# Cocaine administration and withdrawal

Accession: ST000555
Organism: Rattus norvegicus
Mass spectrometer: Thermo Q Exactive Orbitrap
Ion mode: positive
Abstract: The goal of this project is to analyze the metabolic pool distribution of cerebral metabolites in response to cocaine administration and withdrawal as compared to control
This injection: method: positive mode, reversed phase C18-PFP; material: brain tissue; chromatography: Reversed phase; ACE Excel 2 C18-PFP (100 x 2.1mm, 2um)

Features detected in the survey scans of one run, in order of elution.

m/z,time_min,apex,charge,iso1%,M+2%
719.6,5.42,5.3e4,-,-,-
268.8,5.42,4.1e4,-,-,-
630.4,5.42,3.8e4,-,-,-
766.5,5.42,3.8e4,1,63,-
319.2,5.42,3.7e4,-,-,-
568.4,5.42,3.3e4,-,-,-
811.6,5.42,3.0e4,-,-,-
678.4,5.43,6.7e4,-,-,-
635.4,5.43,5.9e4,-,-,-
679.6,5.43,5.8e4,-,-,-
639.6,5.43,4.6e4,-,-,-
722.4,5.43,4.3e4,1,66,-
596.3,5.43,3.8e4,-,-,-
544.4,5.44,1.0e5,1,42,-
634.3,5.44,8.9e4,-,-,-
590.4,5.44,6.2e4,-,-,-
591.4,5.44,5.4e4,-,-,-
551.4,5.44,4.9e4,-,-,-
415.3,5.44,3.8e4,-,-,-
683.4,5.44,3.6e4,-,-,-
454.3,5.44,3.1e4,-,-,-
502.3,5.44,1.2e5,1,50,-
546.3,5.44,9.0e4,1,51,-
414.3,5.44,6.7e4,-,-,-
663.4,5.44,6.5e4,-,-,-
278.1,5.44,4.0e4,-,-,-
862.3,5.44,3.4e4,-,-,-
458.4,5.45,1.0e5,1,34,24
661.3,5.45,9.8e4,1,52,-
680.0,5.45,6.7e4,1,48,-
419.3,5.45,5.9e4,-,-,-
463.4,5.45,4.5e4,-,-,-
575.6,5.45,3.7e4,-,-,-
685.5,5.45,3.3e4,-,-,-
385.1,5.45,3.1e4,-,-,-
399.4,5.46,1.5e5,1,30,-
500.3,5.46,6.9e4,-,-,-
578.0,5.46,4.6e4,-,-,-
280.3,5.46,1.1e5,-,-,-
281.3,5.46,6.7e4,-,-,-
288.1,5.46,6.5e4,-,-,-
469.4,5.46,5.5e4,-,-,-
789.5,5.46,5.4e4,-,-,-
620.5,5.46,5.1e4,-,-,-
594.3,5.46,4.9e4,-,-,-
567.4,5.46,4.9e4,-,-,-
573.3,5.46,4.2e4,-,-,-
285.2,5.46,4.1e4,-,-,-
284.3,5.46,3.7e4,-,-,-
576.9,5.46,3.4e4,-,-,-
537.3,5.46,3.3e4,-,-,-
605.4,5.47,9.0e4,-,-,-
606.3,5.47,8.3e4,-,-,-
264.4,5.47,8.2e4,1,29,-
566.2,5.47,7.5e4,-,-,-
272.2,5.47,7.1e4,-,-,-
569.3,5.47,6.2e4,1,57,-
621.3,5.47,5.7e4,1,51,-
282.5,5.47,5.4e4,-,-,-
353.3,5.47,4.8e4,-,-,-
620.1,5.47,4.1e4,-,-,-
913.6,5.47,3.9e4,-,-,-
882.8,5.47,3.2e4,1,51,-
511.4,5.47,3.1e4,-,-,-
96.6,5.48,1.5e5,-,-,-
282.9,5.49,6.6e4,-,-,-
331.2,5.49,5.1e4,-,-,-
440.4,5.49,4.1e4,-,-,-
385.3,5.49,3.9e4,-,-,-
512.3,5.49,3.9e4,-,-,-
423.4,5.49,3.3e4,-,-,-
311.3,5.49,3.2e4,-,-,-
328.2,5.49,3.1e4,-,-,-
451.3,5.50,5.0e4,-,-,-
443.4,5.50,3.8e4,-,-,-
438.4,5.50,3.2e4,-,-,-
604.3,5.50,3.2e4,-,-,-
351.3,5.51,9.2e4,1,27,-
333.1,5.51,5.7e4,-,-,-
664.4,5.51,5.4e4,-,-,-
329.3,5.51,5.2e4,-,-,-
289.0,5.51,4.2e4,-,-,-
665.4,5.51,4.0e4,-,-,-
269.2,5.51,3.8e4,-,-,-
556.2,5.51,3.6e4,-,-,-
514.3,5.51,3.4e4,-,-,-
702.3,5.51,3.4e4,-,-,-
540.3,5.51,3.2e4,-,-,-
444.6,5.51,3.0e4,-,-,-
614.5,5.51,3.0e4,-,-,-
420.2,5.52,7.1e4,1,46,-
345.4,5.52,6.0e4,-,-,-
518.4,5.52,5.9e4,1,42,-
425.3,5.52,5.6e4,-,-,-
611.5,5.52,5.0e4,-,-,-
356.3,5.52,4.3e4,-,-,-
429.3,5.52,3.7e4,-,-,-
602.3,5.52,3.6e4,-,-,-
426.4,5.52,3.6e4,-,-,-
903.5,5.52,3.3e4,-,-,-
904.5,5.52,3.1e4,-,-,-
314.9,5.53,9.6e4,-,-,-
454.3,5.53,4.8e4,-,-,-
292.1,5.53,5.4e4,-,-,-
380.2,5.53,3.9e4,-,-,-
336.3,5.53,3.6e4,-,-,-
902.6,5.53,3.5e4,-,-,-
332.1,5.54,1.1e5,-,-,-
379.3,5.54,8.3e4,-,-,-
778.4,5.54,6.5e4,-,-,-
680.6,5.54,6.1e4,-,-,-
611.2,5.54,4.0e4,-,-,-
638.2,5.55,6.3e4,-,-,-
678.9,5.55,3.6e4,-,-,-
660.8,5.55,3.2e4,-,-,-
270.4,5.55,3.2e4,-,-,-
523.5,5.55,1.4e5,-,-,-
636.2,5.55,1.2e5,1,41,-
325.3,5.55,9.9e4,1,29,-
308.4,5.55,6.9e4,-,-,-
677.9,5.55,5.1e4,-,-,-
543.8,5.55,3.8e4,-,-,-
760.2,5.55,3.3e4,-,-,-
691.6,5.55,3.2e4,-,-,-
365.3,5.55,3.1e4,-,-,-
317.2,5.56,6.6e4,-,-,-
303.3,5.56,6.6e4,-,-,-
677.4,5.56,5.0e4,-,-,-
692.4,5.56,3.3e4,1,68,-
355.2,5.57,7.1e4,-,-,-
695.5,5.57,3.9e4,-,-,-
722.5,5.57,3.4e4,-,-,-
444.0,5.57,3.2e4,-,-,-
422.2,5.57,1.5e5,1,38,-
330.1,5.57,7.0e4,-,-,-
331.4,5.57,4.8e4,-,-,-
732.7,5.57,3.4e4,-,-,-
313.2,5.57,3.0e4,-,-,-
296.2,5.58,1.3e5,-,-,-
427.4,5.58,7.8e4,1,47,-
301.3,5.58,7.6e4,-,-,-
718.2,5.58,5.5e4,1,50,-
279.3,5.58,5.3e4,-,-,-
341.3,5.58,5.2e4,-,-,-
297.3,5.58,4.8e4,-,-,-
335.2,5.58,4.1e4,-,-,-
302.3,5.58,3.4e4,-,-,-
449.6,5.59,3.7e4,-,-,-
690.3,5.59,3.5e4,-,-,-
200.2,5.59,3.7e4,-,-,-
271.2,5.59,3.6e4,-,-,-
881.5,5.59,3.5e4,-,-,-
438.5,5.60,3.2e4,-,-,-
256.8,5.61,1.2e5,-,-,-
461.5,5.61,4.7e4,-,-,-
256.3,5.62,6.7e4,-,-,-
169.1,5.62,4.0e4,-,-,-
403.3,5.62,3.3e4,-,-,-
445.2,5.62,3.2e4,-,-,-
752.3,5.62,5.7e4,-,-,-
398.2,5.62,5.1e4,-,-,-
465.0,5.62,4.7e4,-,-,-
902.5,5.62,4.1e4,-,-,-
160.4,5.62,3.7e4,-,-,-
459.3,5.62,3.6e4,-,-,-
129.2,5.62,3.3e4,-,-,-
346.2,5.63,1.1e5,-,-,-
815.6,5.63,8.4e4,1,57,27
343.0,5.63,8.0e4,-,-,-
351.2,5.63,8.0e4,-,-,-
563.5,5.63,5.5e4,-,-,-
571.3,5.63,5.3e4,1,58,-
564.6,5.63,4.3e4,-,-,-
565.5,5.63,4.0e4,-,-,-
547.5,5.63,3.8e4,-,-,-
464.3,5.63,3.5e4,-,-,-
573.3,5.63,3.4e4,-,-,-
336.4,5.63,3.3e4,-,-,-
584.3,5.63,3.1e4,-,-,-
837.6,5.64,9.0e4,1,52,-
345.1,5.64,6.6e4,-,-,-
344.2,5.64,6.3e4,-,-,-
562.6,5.64,4.9e4,-,-,-
363.2,5.64,4.8e4,-,-,-
341.2,5.64,4.1e4,-,-,-
325.2,5.64,3.9e4,-,-,-
865.5,5.64,3.9e4,-,-,-
342.3,5.64,3.8e4,-,-,-
648.5,5.64,3.6e4,-,-,-
656.4,5.64,3.2e4,-,-,-
687.4,5.64,3.1e4,-,-,-
336.6,5.64,6.6e4,-,-,-
352.4,5.64,4.9e4,-,-,-
708.3,5.64,4.5e4,-,-,-
710.3,5.64,4.5e4,1,64,-
355.3,5.64,3.9e4,-,-,-
713.3,5.64,3.1e4,-,-,-
490.1,5.64,3.0e4,-,-,-
613.6,5.65,5.2e4,-,-,-
683.1,5.65,3.6e4,-,-,-
353.3,5.66,1.2e5,-,-,-
327.3,5.66,1.1e5,1,26,-
305.3,5.66,7.1e4,-,-,-
331.2,5.66,5.5e4,-,-,-
361.2,5.66,4.5e4,-,-,-
369.3,5.66,4.0e4,-,-,-
367.3,5.66,3.9e4,-,-,-
786.5,5.66,3.3e4,-,-,-
282.4,5.67,5.3e4,-,-,-
566.2,5.69,7.7e4,-,-,-
303.3,5.69,5.5e4,-,-,-
339.3,5.69,4.9e4,-,-,-
616.4,5.69,4.5e4,-,-,-
975.2,5.69,4.2e4,1,89,-
737.9,5.69,4.1e4,-,-,-
281.2,5.69,3.9e4,-,-,-
758.3,5.69,3.8e4,-,-,-
699.3,5.69,3.3e4,-,-,-
675.5,5.69,3.2e4,1,53,-
538.2,5.70,9.4e4,1,42,-
337.3,5.70,8.6e4,-,-,-
615.4,5.70,6.7e4,-,-,-
298.2,5.70,5.9e4,-,-,-
490.6,5.70,5.6e4,1,40,-
915.7,5.70,5.2e4,1,75,-
366.5,5.70,4.9e4,-,-,-
389.2,5.70,4.2e4,-,-,-
591.3,5.70,4.1e4,-,-,-
733.4,5.70,3.8e4,-,-,-
540.3,5.70,3.7e4,-,-,-
502.5,5.70,3.6e4,-,-,-
865.2,5.70,3.5e4,-,-,-
626.2,5.70,3.4e4,-,-,-
808.4,5.70,3.2e4,-,-,-
516.3,5.70,3.2e4,-,-,-
560.8,5.70,3.1e4,-,-,-
448.1,5.70,3.1e4,-,-,-
780.7,5.70,3.1e4,-,-,-
584.4,5.70,3.0e4,-,-,-
353.4,5.70,1.1e5,1,34,-
614.3,5.70,9.6e4,-,-,-
615.1,5.70,6.3e4,-,-,-
905.8,5.70,4.2e4,-,-,-
622.6,5.70,3.7e4,-,-,-
613.3,5.70,3.5e4,-,-,-
617.3,5.70,3.4e4,1,60,-
476.5,5.70,3.3e4,-,-,-
548.2,5.71,3.7e4,-,-,-
96.9,5.72,1.2e5,-,-,-
722.2,5.73,3.5e4,1,62,-
370.4,5.73,4.1e4,-,-,-
780.4,5.73,3.5e4,-,-,-
721.2,5.74,1.4e5,1,42,15
369.7,5.74,9.6e4,-,-,-
361.2,5.74,8.1e4,-,-,-
381.4,5.74,6.5e4,-,-,-
308.2,5.74,4.4e4,-,-,-
440.2,5.74,4.2e4,-,-,-
324.2,5.76,4.0e4,-,-,-
329.3,5.76,3.1e4,-,-,-
315.1,5.77,8.0e4,-,-,-
332.1,5.78,8.8e4,1,32,25
164.9,5.78,6.3e4,-,-,-
288.5,5.78,6.3e4,-,-,-
268.7,5.78,5.0e4,-,-,-
179.5,5.78,3.6e4,-,-,-
486.1,5.78,3.1e4,-,-,-
262.9,5.78,3.1e4,-,-,-
256.2,5.79,3.5e4,-,-,-
206.2,5.79,3.3e4,-,-,-
268.3,5.79,3.1e4,-,-,-
282.7,5.80,7.2e4,-,-,-
274.5,5.81,4.5e4,-,-,-
114.2,5.81,7.3e4,-,-,-
374.3,5.81,6.7e4,-,-,-
605.4,5.81,5.5e4,-,-,-
827.6,5.81,4.7e4,1,61,-
288.2,5.81,4.0e4,-,-,-
673.9,5.81,3.8e4,-,-,-
461.4,5.81,3.8e4,-,-,-
586.2,5.81,3.7e4,-,-,-
386.3,5.81,3.5e4,-,-,-
358.3,5.81,3.2e4,-,-,-
679.3,5.81,3.1e4,-,-,-
635.3,5.81,3.0e4,-,-,-
716.4,5.82,1.3e5,1,48,21
466.5,5.82,8.3e4,-,-,-
881.8,5.82,8.0e4,-,-,-
607.5,5.82,7.4e4,-,-,-
598.3,5.82,6.0e4,-,-,-
384.9,5.82,6.0e4,-,-,-
556.4,5.82,5.2e4,1,54,-
383.1,5.82,5.2e4,-,-,-
602.3,5.82,4.7e4,-,-,-
600.5,5.82,4.5e4,-,-,-
780.5,5.82,4.3e4,1,59,-
452.5,5.82,4.3e4,-,-,-
301.3,5.82,4.2e4,-,-,-
758.3,5.82,4.1e4,-,-,-
584.0,5.82,4.1e4,-,-,-
671.6,5.82,3.7e4,-,-,-
759.5,5.82,3.7e4,-,-,-
601.4,5.82,3.7e4,-,-,-
592.4,5.82,3.4e4,-,-,-
680.3,5.82,3.4e4,-,-,-
917.9,5.82,3.3e4,-,-,-
579.4,5.82,3.3e4,-,-,-
664.5,5.82,3.1e4,-,-,-
615.0,5.82,3.1e4,-,-,-
478.1,5.82,3.1e4,-,-,-
815.7,5.83,1.3e5,1,47,24
632.4,5.83,1.1e5,1,63,28
284.4,5.83,6.1e4,-,-,-
818.8,5.83,4.2e4,-,-,-
613.6,5.83,4.2e4,-,-,-
596.4,5.83,4.1e4,-,-,-
794.3,5.83,4.0e4,-,-,-
365.3,5.83,3.8e4,-,-,-
492.3,5.83,3.6e4,-,-,-
675.4,5.83,3.5e4,-,-,-
885.7,5.83,3.1e4,-,-,-
418.1,5.83,3.0e4,-,-,-
635.6,5.83,3.0e4,-,-,-
416.7,5.84,1.1e5,-,-,-
405.6,5.84,8.7e4,-,-,-
876.5,5.84,6.7e4,1,66,-
397.3,5.84,6.0e4,1,28,-
406.4,5.84,5.9e4,-,-,-
642.2,5.84,4.0e4,1,53,-
903.6,5.84,3.9e4,-,-,-
582.3,5.84,3.9e4,-,-,-
638.4,5.84,3.7e4,-,-,-
419.5,5.84,3.4e4,-,-,-
590.5,5.84,3.2e4,-,-,-
408.3,5.84,3.2e4,-,-,-
637.5,5.85,5.4e4,-,-,-
492.6,5.85,4.4e4,-,-,-
379.2,5.85,4.3e4,-,-,-
373.1,5.85,4.2e4,-,-,-
517.4,5.85,3.9e4,-,-,-
479.5,5.85,3.6e4,-,-,-
728.4,5.85,3.5e4,1,75,-
623.2,5.85,3.5e4,-,-,-
901.7,5.85,3.5e4,-,-,-
493.4,5.85,3.3e4,-,-,-
478.7,5.85,3.2e4,-,-,-
688.6,5.85,3.1e4,-,-,-
167.1,5.86,1.2e5,-,-,-
627.2,5.86,9.5e4,1,35,-
619.3,5.86,7.2e4,1,50,-
882.8,5.86,7.0e4,-,-,-
621.3,5.86,6.8e4,-,-,-
885.1,5.86,5.3e4,-,-,-
629.3,5.86,5.2e4,-,-,-
864.9,5.86,5.0e4,1,57,-
372.3,5.86,4.6e4,-,-,-
368.9,5.86,4.4e4,-,-,-
887.6,5.86,4.0e4,-,-,-
631.5,5.86,4.0e4,-,-,-
907.8,5.86,3.9e4,-,-,-
327.4,5.86,3.9e4,-,-,-
890.4,5.86,3.6e4,-,-,-
283.3,5.86,3.5e4,-,-,-
797.4,5.86,3.5e4,1,72,-
487.3,5.86,3.5e4,-,-,-
367.3,5.86,3.4e4,-,-,-
909.5,5.86,3.3e4,-,-,-
931.6,5.86,3.2e4,1,77,-
823.6,5.86,3.1e4,-,-,-
879.7,5.86,3.0e4,-,-,-
390.5,5.86,7.3e4,-,-,-
160.3,5.86,3.7e4,-,-,-
617.5,5.86,3.6e4,-,-,-
933.2,5.86,3.2e4,-,-,-
714.5,5.86,3.0e4,-,-,-
371.1,5.88,1.0e5,-,-,-
750.7,5.88,8.5e4,-,-,-
393.3,5.88,7.2e4,-,-,-
737.6,5.88,4.9e4,-,-,-
762.7,5.88,4.4e4,-,-,-
665.5,5.88,3.5e4,-,-,-
387.3,5.89,7.3e4,-,-,-
256.9,5.89,7.1e4,-,-,-
443.4,5.89,3.3e4,-,-,-
375.5,5.89,1.2e5,-,-,-
173.1,5.89,5.6e4,-,-,-
274.8,5.89,3.8e4,-,-,-
217.2,5.89,3.6e4,-,-,-
288.9,5.89,3.5e4,-,-,-
660.3,5.90,6.3e4,1,54,-
96.3,5.91,3.9e4,-,-,-
101.2,5.93,1.1e5,-,-,-
882.5,5.94,9.3e4,1,46,28
742.3,5.94,4.0e4,-,-,-
611.6,5.95,1.0e5,-,-,-
618.8,5.95,8.0e4,-,-,-
890.9,5.95,6.8e4,-,-,-
440.2,5.95,6.3e4,-,-,-
865.1,5.95,5.8e4,-,-,-
467.9,5.95,4.9e4,-,-,-
